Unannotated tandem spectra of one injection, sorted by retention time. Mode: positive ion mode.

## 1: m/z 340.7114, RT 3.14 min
89.0590	100
133.0849	92
177.1125	48
155.0997	25
102.0676	22
124.0805	21
80.0537	18
146.0927	14
199.1266	11
221.1390	10
103.0377	9
87.0428	7

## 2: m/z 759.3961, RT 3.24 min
759.3974	100
701.3914	12
702.4014	3
755.4463	3
756.4299	2
757.4625	1
131.0849	1
133.0845	1
757.4258	1
643.3646	1
551.2540	1
177.1129	1
331.1328	1
103.0378	1

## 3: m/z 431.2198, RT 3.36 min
103.0381	100
173.0798	38
133.0853	37
89.0583	33
195.0931	28
151.0670	25
147.0649	21
217.1061	17
177.1108	15
87.0427	14
103.0742	14
235.1165	13
239.1187	12
131.0694	11

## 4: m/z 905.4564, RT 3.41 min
905.4567	100
847.4504	13
789.4512	5
901.5016	5
848.4536	5
237.1459	3
902.5194	3
147.0815	2
151.0739	2
87.0427	2
307.1933	2
81.0332	2
315.2005	2
123.0794	2

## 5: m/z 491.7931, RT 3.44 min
89.0596	100
133.0839	73
483.2802	55
166.0907	40
483.7840	39
188.1039	37
177.1119	37
254.1432	34
232.1310	34
144.0773	27
276.1566	20
251.0793	18
480.8081	17
461.2645	14

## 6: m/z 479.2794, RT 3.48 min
89.0590	100
133.0839	96
103.0374	69
177.1118	55
124.0803	30
155.0995	30
221.1367	27
87.0425	24
175.0976	15
191.0919	13
163.0996	13
131.0691	11
239.1193	11
477.2519	11

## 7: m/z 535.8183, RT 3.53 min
133.0848	100
89.0580	74
177.1112	64
527.3113	49
188.1041	28
535.8169	28
166.0887	26
103.0366	25
210.1160	24
144.0775	22
232.1293	22
221.1377	21
195.0922	20
80.0543	17

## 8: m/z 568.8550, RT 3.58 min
133.0851	100
567.2998	83
89.0584	70
177.1133	68
221.1399	34
210.1164	26
144.0752	20
232.1328	19
243.1553	16
166.0896	13
131.0697	10
265.1654	10
254.1423	10
188.1037	9

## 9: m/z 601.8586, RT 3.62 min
601.8595	100
133.0858	58
89.0585	49
177.1126	41
593.3508	37
593.8425	22
590.8705	18
254.1430	17
232.1344	16
599.3804	16
594.3500	15
210.1166	15
591.3730	14
188.1038	14

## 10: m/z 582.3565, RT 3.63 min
133.0855	100
89.0588	75
177.1115	61
103.0377	38
221.1379	27
199.1276	24
87.0426	15
155.0987	15
124.0802	14
243.1525	12
217.1048	11
265.1657	10
131.0713	9
239.1217	9

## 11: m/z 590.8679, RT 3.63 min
133.0856	100
589.3116	92
89.0584	83
177.1118	64
103.0380	50
221.1380	33
232.1295	29
134.0901	19
243.1501	19
188.1037	18
210.1207	18
155.0979	18
276.1564	15
199.1266	14

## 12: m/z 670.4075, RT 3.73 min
133.0851	100
177.1122	88
89.0588	70
221.1394	37
667.8998	36
243.1513	30
199.1266	29
668.4034	16
155.0994	15
87.0424	14
667.3722	14
265.1685	11
287.1788	11
134.0900	11

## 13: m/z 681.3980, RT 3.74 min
89.0590	100
133.0857	93
177.1107	57
677.8724	40
678.3660	36
221.1357	30
265.1635	27
87.0424	24
681.3963	24
232.1297	23
678.9209	23
210.1166	23
131.0712	21
188.1057	20

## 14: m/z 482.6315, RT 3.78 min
89.0584	100
133.0857	80
177.1130	42
155.0996	34
166.0893	30
188.1035	29
221.1403	20
102.0677	19
124.0801	18
144.0767	16
146.0929	15
80.0533	15
87.0441	14
134.0891	13

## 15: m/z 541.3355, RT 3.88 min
133.0855	100
89.0584	77
177.1129	52
221.1386	39
102.0675	29
155.1007	28
199.1302	26
124.0806	23
144.0775	20
146.0941	19
166.0889	16
210.1162	16
232.1331	14
103.0371	13

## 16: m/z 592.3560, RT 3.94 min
133.0856	100
89.0584	74
177.1123	70
221.1389	40
155.0996	27
124.0803	21
199.1252	18
80.0547	15
188.1010	14
144.0769	13
102.0674	13
87.0426	12
265.1626	11
134.0879	11

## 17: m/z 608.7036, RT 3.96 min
133.0852	100
177.1117	91
89.0590	76
221.1378	43
199.1264	38
155.1004	28
146.0939	17
243.1521	15
124.0801	13
102.0675	13
168.1059	11
166.0889	10
87.0428	10
265.1658	10

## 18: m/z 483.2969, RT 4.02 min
133.0855	100
146.0937	74
89.0589	61
221.1384	48
177.1123	36
80.0548	35
199.1297	30
102.0678	28
243.1497	21
155.0970	20
117.0900	20
124.0800	18
87.0420	18
188.1032	15

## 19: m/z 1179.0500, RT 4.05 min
401.1843	100
1179.0529	46
304.1347	28
402.1860	19
193.1228	17
219.1344	10
461.2330	9
1035.4962	8
1036.1570	8
135.0777	7
136.0756	7
201.1019	7
195.1114	7
742.1227	6

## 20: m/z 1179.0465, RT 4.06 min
401.1857	100
1179.0365	36
402.1839	28
304.1313	17
195.1035	16
193.1236	10
123.0816	9
239.1395	9
831.9296	9
326.1536	9
227.1464	8
268.1753	8
497.3168	8
471.2759	8

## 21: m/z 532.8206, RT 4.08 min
133.0858	100
89.0591	82
177.1119	56
124.0795	42
155.0972	39
102.0673	31
146.0931	29
80.0527	25
221.1375	23
87.0428	15
168.1086	13
111.0723	11
144.0770	9
131.0695	9

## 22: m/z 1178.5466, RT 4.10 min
401.1855	100
402.1888	29
304.1330	27
1178.5564	19
403.1786	14
1035.4982	9
229.1004	7
117.0712	6
197.1303	6
305.1335	6
326.1520	6
105.0697	6
261.1511	6
211.1353	6

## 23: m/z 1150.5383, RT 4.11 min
344.1644	100
1150.5416	42
247.1119	16
345.1705	13
149.0952	6
978.4639	5
136.0742	5
346.1623	4

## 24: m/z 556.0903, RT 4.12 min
89.0589	100
133.0844	83
177.1126	75
102.0666	42
124.0797	37
221.1383	36
155.0993	30
146.0935	20
199.1277	19
190.1181	15
168.1063	14
117.0903	12
175.0968	11
265.1646	10

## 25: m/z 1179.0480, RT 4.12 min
401.1853	100
1179.0505	47
402.1837	23
304.1313	12
402.2133	12
229.1069	12
173.0594	11
253.1477	10
564.2797	10
207.0823	10
359.2252	9
491.2769	9
221.1132	9
607.3375	8

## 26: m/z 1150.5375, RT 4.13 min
344.1642	100
1150.5424	39
247.1112	28
345.1659	13
346.1631	8
136.0781	6
213.1294	4
524.2023	4

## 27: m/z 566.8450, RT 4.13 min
133.0853	100
89.0585	85
177.1119	58
199.1255	37
87.0427	34
146.0938	34
124.0808	31
102.0682	30
155.0988	26
221.1381	25
243.1528	18
80.0543	15
188.1013	15
190.1198	14

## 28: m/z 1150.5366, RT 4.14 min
344.1638	100
1150.5365	43
247.1106	28
345.1654	19
346.1595	12
978.4624	8
248.1153	7
1142.0277	6
136.0746	5
1141.0411	5
507.2327	4
169.0993	4
195.1172	4
359.2564	4

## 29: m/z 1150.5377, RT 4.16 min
344.1638	100
247.1106	20
1150.5393	19
345.1670	14
302.0973	6
978.4694	6
734.3831	4

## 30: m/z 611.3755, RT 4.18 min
180.1028	100
133.0854	73
89.0590	63
177.1117	63
221.1379	50
305.1842	31
124.0785	30
199.1245	27
102.0672	26
166.0886	17
87.0416	16
168.1078	14
80.0538	12
155.0990	11

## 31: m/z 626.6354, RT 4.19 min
623.0317	100
624.0337	33
133.0842	14
177.1125	11
89.0597	10
541.0106	8
188.1020	8
168.1071	5
102.0674	5
221.1368	5
124.0808	4
625.0294	4
311.9481	4
87.0438	4

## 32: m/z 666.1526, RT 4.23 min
133.0857	100
89.0597	61
177.1134	42
155.0996	36
124.0802	29
221.1387	27
102.0659	25
87.0423	22
146.0932	17
199.1268	14
232.1304	13
90.0632	13
243.1455	12
81.0334	12

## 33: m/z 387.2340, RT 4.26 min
387.2391	100
385.2901	16
81.0714	12
368.8591	9
173.0976	9
156.0924	9
357.2180	8
190.0839	8
136.9316	7
191.1838	7
367.2435	7
378.2051	7
133.0984	6
147.0722	6

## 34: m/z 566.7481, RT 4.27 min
89.0592	100
102.0665	92
133.0854	76
177.1118	53
124.0821	45
221.1391	30
155.1006	24
210.1190	19
243.1527	16
199.1255	16
144.8885	14
134.0921	13
254.1453	13
236.1302	12

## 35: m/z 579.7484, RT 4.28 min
133.0857	100
89.0593	44
124.0791	36
177.1123	30
221.1430	21
155.1011	20
276.1613	15
199.1210	15
243.1500	14
146.0975	11
210.1203	11
283.1763	10
232.1263	9
576.5247	9

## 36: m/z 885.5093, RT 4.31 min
885.5048	100
883.4875	36
635.3362	35
119.0882	28
332.2235	28
157.1017	27
175.1121	26
317.1703	25
135.0789	24
331.1930	24
83.0493	24
131.0864	24
760.4233	23
123.0728	22

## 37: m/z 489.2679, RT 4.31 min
489.2655	100
133.0843	14
123.1153	12
421.1671	12
259.0209	9
161.1360	9
431.2785	9
311.2534	8
340.2048	8
102.0687	8
94.0731	8
169.1221	7
397.1259	7
188.0916	7

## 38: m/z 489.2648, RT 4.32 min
489.2673	100
177.1126	11
471.2474	7
89.0572	7
133.0881	7
487.2965	6
102.0673	6
146.0963	6
146.0190	5
215.1353	5
475.9044	4
97.0628	4
188.0961	4
263.0941	4

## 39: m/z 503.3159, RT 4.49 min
503.3179	100
501.3050	14
221.1432	12
183.1384	12
89.0576	10
133.1054	10
431.1406	10
90.0667	10
199.1250	10
155.0967	10
451.2225	9
479.2798	9
188.1502	9
439.8369	8

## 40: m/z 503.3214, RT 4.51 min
503.3216	100
276.1588	14
133.0862	13
385.1425	12
117.0912	11
373.2263	9
461.2029	9
165.1019	9
164.9952	9
89.0583	8
107.0676	8
223.1690	8
147.0658	7
501.2816	7

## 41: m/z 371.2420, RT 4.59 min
371.2401	100
337.1866	12
103.0773	12
171.0155	11
358.0287	9
171.1091	9
199.0444	9
355.2657	9
369.1483	9
162.1367	8
348.9855	8
185.0333	8
313.9525	8
111.1163	8

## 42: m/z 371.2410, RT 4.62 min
371.2409	100
315.0348	18
369.2136	15
89.0538	10
203.1173	9
339.7402	9
97.1017	7
199.0412	7
358.0016	7
125.0956	7
193.1249	7
259.1224	7
281.1170	7
217.1968	6

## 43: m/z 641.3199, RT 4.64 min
641.3171	100
516.2336	91
301.1594	84
429.1662	48
431.1924	43
328.1474	36
430.1944	36
517.2301	27
639.3009	25
133.0853	24
302.1556	21
177.1076	19
210.1063	17
311.1309	15

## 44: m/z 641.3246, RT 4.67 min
516.2280	100
301.1562	35
431.1786	25
133.0850	24
517.2410	24
401.1677	22
303.1304	22
302.1669	18
429.1649	18
247.9383	15
313.2693	14
479.5141	13
237.1204	12
328.1436	12

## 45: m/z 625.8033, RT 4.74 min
622.0300	100
623.0324	97
624.0334	19
540.0052	13
245.9372	11
475.9908	9
290.9277	8
289.9426	8
269.9369	8
541.0079	8
287.9465	7
247.9314	7
329.9565	7
393.9718	7

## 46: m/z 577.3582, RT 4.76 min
577.3606	100
505.3382	36
506.3329	18
429.1607	17
133.0846	11
236.8017	9
112.1205	9
172.9523	9
499.2127	9
235.8157	8
236.1503	8
313.2073	8
177.1709	8
195.1212	8

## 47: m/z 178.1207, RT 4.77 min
178.1232	100
119.0477	17
91.0528	15
155.0550	11
132.0896	8
121.0550	6
138.9904	5

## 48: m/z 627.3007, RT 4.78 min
624.0319	100
595.3516	55
345.1780	36
593.3340	33
344.1709	30
343.1646	26
470.2637	21
532.1702	19
625.0504	17
625.3453	13
534.1779	12
623.0316	11
245.9337	11
530.1574	10

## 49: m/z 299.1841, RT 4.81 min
283.1763	100
219.0977	77
203.1281	75
267.0894	73
223.1689	68
280.2421	68
175.1504	64
279.2297	64
297.1750	64
258.2748	59
97.1008	57
254.8876	55
285.1650	55
85.0604	50

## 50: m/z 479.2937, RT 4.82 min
479.2997	100
477.2952	37
434.1292	19
205.0154	17
149.0965	14
426.1864	12
201.1188	12
285.2347	11
95.0870	11
433.1409	11
225.0071	10
290.0864	10
442.1584	10
459.0974	10

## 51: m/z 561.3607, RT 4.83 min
561.3634	100
424.3328	7
448.1435	5
104.0525	5
321.2393	5
516.3467	5
559.2900	5
278.0937	5
155.1413	5
441.2748	5
243.1520	4
544.3218	4
558.3970	4
133.0782	4

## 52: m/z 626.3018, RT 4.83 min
623.0317	100
624.0298	26
595.3469	11
345.1794	9
470.2618	8
622.0350	6
541.0115	6
245.9395	6
212.9189	4
596.3590	4

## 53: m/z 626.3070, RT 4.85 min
623.0320	100
624.0341	27
595.3436	12
622.0321	8
470.2652	8
541.0068	7
345.1797	7
245.9360	6
596.3419	5
227.9268	5

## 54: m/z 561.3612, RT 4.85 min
561.3595	100
89.0605	11
236.1267	8
131.0822	8
256.1622	8
86.0979	8
539.0245	8
180.0930	7
215.1312	7
469.3388	7
304.1289	7
321.1625	7
367.2462	7
386.3136	7

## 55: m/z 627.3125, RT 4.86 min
624.0335	100
595.3501	65
345.1805	36
625.0396	31
596.3533	23
470.2598	17
532.1808	16
471.2749	14
299.2560	13
593.3408	13
593.3186	12
133.0887	12
393.9621	12
346.1817	10

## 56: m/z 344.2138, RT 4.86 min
344.2100	100
199.0887	63
163.0661	57
325.2538	57
325.1850	51
165.1566	47
205.1893	44
134.0706	41
333.1718	40
285.1996	39
308.1105	36
269.1952	34
302.0363	34
296.2509	33

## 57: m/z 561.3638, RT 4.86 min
561.3571	100
545.3696	16
272.8282	13
177.1093	13
503.3521	12
479.2998	11
124.0786	10
497.2812	9
411.1130	9
147.0886	9
293.2361	9
239.8157	9
248.1186	9
263.1535	9

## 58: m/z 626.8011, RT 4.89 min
623.0308	100
624.0333	93
595.3465	39
470.2634	31
345.1844	23
625.0532	15
541.0064	13
287.9486	11
596.3688	11
245.9352	11
532.1699	10
247.9318	9
285.1623	9
476.9976	9

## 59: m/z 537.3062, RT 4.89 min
537.3002	100
449.2474	8
398.2035	8
412.1936	7
535.3761	7
357.2920	7
480.2954	7
440.3401	7
425.2378	6
81.0677	6
124.0811	6
141.0062	6
333.0642	6
452.1088	6

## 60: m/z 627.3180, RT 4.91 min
624.0367	100
595.3481	83
345.1834	42
470.2679	31
471.2653	25
623.0371	25
166.0864	23
532.1793	19
596.3483	19
625.3591	19
299.2637	19
285.1609	18
591.3177	18
625.0303	14

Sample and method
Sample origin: Homo sapiens
MS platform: maXis impact HD
Material: stool (fecal swab)
Method: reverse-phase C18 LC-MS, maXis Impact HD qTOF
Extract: 90% ethanol-water
Dataset: American Gut Phase 1 - Metabolomics
Tags: human, stool, fecal, metabolome
